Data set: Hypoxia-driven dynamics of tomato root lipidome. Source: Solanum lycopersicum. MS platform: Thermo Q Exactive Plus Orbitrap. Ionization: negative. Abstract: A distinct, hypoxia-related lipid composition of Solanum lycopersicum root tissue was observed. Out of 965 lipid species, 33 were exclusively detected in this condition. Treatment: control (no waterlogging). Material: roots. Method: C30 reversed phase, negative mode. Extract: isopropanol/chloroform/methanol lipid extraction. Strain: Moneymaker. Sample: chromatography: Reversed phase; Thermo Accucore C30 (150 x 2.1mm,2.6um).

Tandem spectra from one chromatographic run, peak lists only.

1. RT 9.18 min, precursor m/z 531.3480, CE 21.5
strong (>30%): 355.2276 474.2773 531.3483
medium (5-30%): 163.0330 165.0285 354.2204 516.3245
weak (<5%): 78.0164 175.0387 281.7756

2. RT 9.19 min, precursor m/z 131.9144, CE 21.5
strong (>30%): 115.9194
medium (5-30%): 99.9243 100.9323

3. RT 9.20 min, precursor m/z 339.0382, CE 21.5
strong (>30%): 339.0380
medium (5-30%): 163.1112 176.0041 177.0118 248.8251
weak (<5%): 52.9451 72.9456 97.9013 110.0065 163.0328 178.8043 228.9074 321.2078

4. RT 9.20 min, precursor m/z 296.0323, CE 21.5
strong (>30%): 296.0323
weak (<5%): 83.9457

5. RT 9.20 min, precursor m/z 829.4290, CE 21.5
strong (>30%): 115.9194 158.9745
medium (5-30%): 100.9322
weak (<5%): 99.9247 156.9804 163.0325 636.9155

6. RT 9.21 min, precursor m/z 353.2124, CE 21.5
strong (>30%): 353.2125
weak (<5%): 58.0470 60.9426 83.1065

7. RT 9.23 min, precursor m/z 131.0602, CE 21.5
strong (>30%): 113.9249 131.0603
medium (5-30%): 85.0644 87.0437 99.9244
weak (<5%): 54.9692 98.9378 113.0233

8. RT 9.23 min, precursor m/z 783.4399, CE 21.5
strong (>30%): 112.9843
medium (5-30%): 68.9943
weak (<5%): 158.9750 163.0328 165.9775 397.1344

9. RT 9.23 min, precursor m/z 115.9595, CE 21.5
strong (>30%): 69.0453 99.9244
medium (5-30%): 69.0411 115.9595

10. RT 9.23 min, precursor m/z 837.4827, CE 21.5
strong (>30%): 837.4828
medium (5-30%): 93.0565
weak (<5%): 66.9841 69.9341 88.1185 93.0501 115.9187 158.9738 163.0323 372.3837 499.2442 621.7601 749.5553

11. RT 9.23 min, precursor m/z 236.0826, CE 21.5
strong (>30%): 176.0241 178.0399
medium (5-30%): 67.0983 87.9239 91.9298 103.9189 107.9251 145.9298 174.0087 236.0834

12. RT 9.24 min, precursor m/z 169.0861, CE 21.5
strong (>30%): 125.0959 169.0861
medium (5-30%): 54.9676 71.0488

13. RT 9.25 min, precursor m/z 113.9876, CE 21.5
strong (>30%): 68.9943 69.9976 97.9300
medium (5-30%): 113.9879
weak (<5%): 57.0331 59.0488 98.1258

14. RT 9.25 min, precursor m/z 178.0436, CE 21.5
strong (>30%): 162.0248 178.0434
medium (5-30%): 134.8738 134.9866 146.0476
weak (<5%): 51.9941 81.8829 84.9891 116.9186 161.8866 163.0273

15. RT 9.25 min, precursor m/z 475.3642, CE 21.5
strong (>30%): 70.9908 235.7381 258.0217 339.3268

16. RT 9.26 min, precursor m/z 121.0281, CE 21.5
strong (>30%): 121.0282
medium (5-30%): 70.7966
weak (<5%): 80.3442

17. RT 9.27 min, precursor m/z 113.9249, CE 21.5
strong (>30%): 113.9249
medium (5-30%): 68.9943 69.9976 97.9299

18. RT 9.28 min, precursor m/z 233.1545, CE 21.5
strong (>30%): 233.1542
weak (<5%): 83.0486

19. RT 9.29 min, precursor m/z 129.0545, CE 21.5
strong (>30%): 85.0280 99.9244
medium (5-30%): 84.9372 84.9836 129.0541

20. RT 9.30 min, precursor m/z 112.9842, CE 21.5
strong (>30%): 68.9943
medium (5-30%): 112.9842
weak (<5%): 70.3352

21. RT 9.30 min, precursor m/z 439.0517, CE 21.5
strong (>30%): 112.9842 325.0589
medium (5-30%): 68.9941
weak (<5%): 162.0254 163.0325 348.8142

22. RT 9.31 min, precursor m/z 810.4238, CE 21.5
strong (>30%): 165.9781 810.4233
medium (5-30%): 90.0498 338.2242 370.2149 643.4368
weak (<5%): 150.0013 163.0325 330.1502 337.2197 625.1523 663.7756

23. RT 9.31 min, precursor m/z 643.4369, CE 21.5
strong (>30%): 643.4372
medium (5-30%): 115.9192 158.9745 163.0326
weak (<5%): 96.9273 100.9322 112.9839 524.8848

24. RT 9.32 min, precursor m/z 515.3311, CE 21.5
strong (>30%): 163.0324 515.3309
medium (5-30%): 245.0751 487.3390 497.3171
weak (<5%): 60.9941 147.0545 162.0241 273.0704 317.3260 337.0185 349.0998 393.8086

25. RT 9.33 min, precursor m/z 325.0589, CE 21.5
strong (>30%): 325.0588
medium (5-30%): 162.0247 163.0325
weak (<5%): 161.0168

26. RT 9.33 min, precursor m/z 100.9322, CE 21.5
strong (>30%): 100.9321
medium (5-30%): 99.9244 100.9246
weak (<5%): 100.9647

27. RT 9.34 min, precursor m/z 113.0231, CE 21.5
strong (>30%): 68.9942
weak (<5%): 70.5673

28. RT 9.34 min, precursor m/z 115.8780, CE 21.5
strong (>30%): 69.0950 99.9243
weak (<5%): 115.8767

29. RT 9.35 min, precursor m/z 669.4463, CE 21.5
strong (>30%): 163.0325
weak (<5%): 669.4472

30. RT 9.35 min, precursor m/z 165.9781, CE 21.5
strong (>30%): 165.9781
weak (<5%): 57.9745 134.0058

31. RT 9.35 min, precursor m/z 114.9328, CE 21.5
strong (>30%): 99.9243 114.9327
medium (5-30%): 68.9943 97.9301

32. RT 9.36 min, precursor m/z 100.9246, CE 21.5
strong (>30%): 100.9321
medium (5-30%): 99.9244 100.9247
weak (<5%): 100.9023 100.9654

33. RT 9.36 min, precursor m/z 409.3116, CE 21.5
strong (>30%): 409.3113
weak (<5%): 163.0324 345.1923

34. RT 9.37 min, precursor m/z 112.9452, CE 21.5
strong (>30%): 68.9943
weak (<5%): 69.0582

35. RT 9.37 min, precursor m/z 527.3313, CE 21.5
strong (>30%): 163.0325
medium (5-30%): 162.0250 271.0912
weak (<5%): 57.0262 71.0053 149.9072 154.8032 243.0961 255.2327 264.7603 374.1355

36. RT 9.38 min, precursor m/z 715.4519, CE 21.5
strong (>30%): 163.0325
medium (5-30%): 158.9747 669.4473
weak (<5%): 112.9835 115.9192 180.9507 250.1205 343.7531 360.4029 411.6732

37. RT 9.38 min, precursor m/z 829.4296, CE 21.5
strong (>30%): 115.9194 158.9745
medium (5-30%): 100.9322
weak (<5%): 116.9273

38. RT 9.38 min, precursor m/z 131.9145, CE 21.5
strong (>30%): 115.9194
medium (5-30%): 99.9243 100.9322

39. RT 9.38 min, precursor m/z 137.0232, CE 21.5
strong (>30%): 93.0332 137.0232
medium (5-30%): 58.9099 69.9425 108.0201

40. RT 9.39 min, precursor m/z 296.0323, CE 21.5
strong (>30%): 296.0321
weak (<5%): 61.0689 83.9714 136.0421
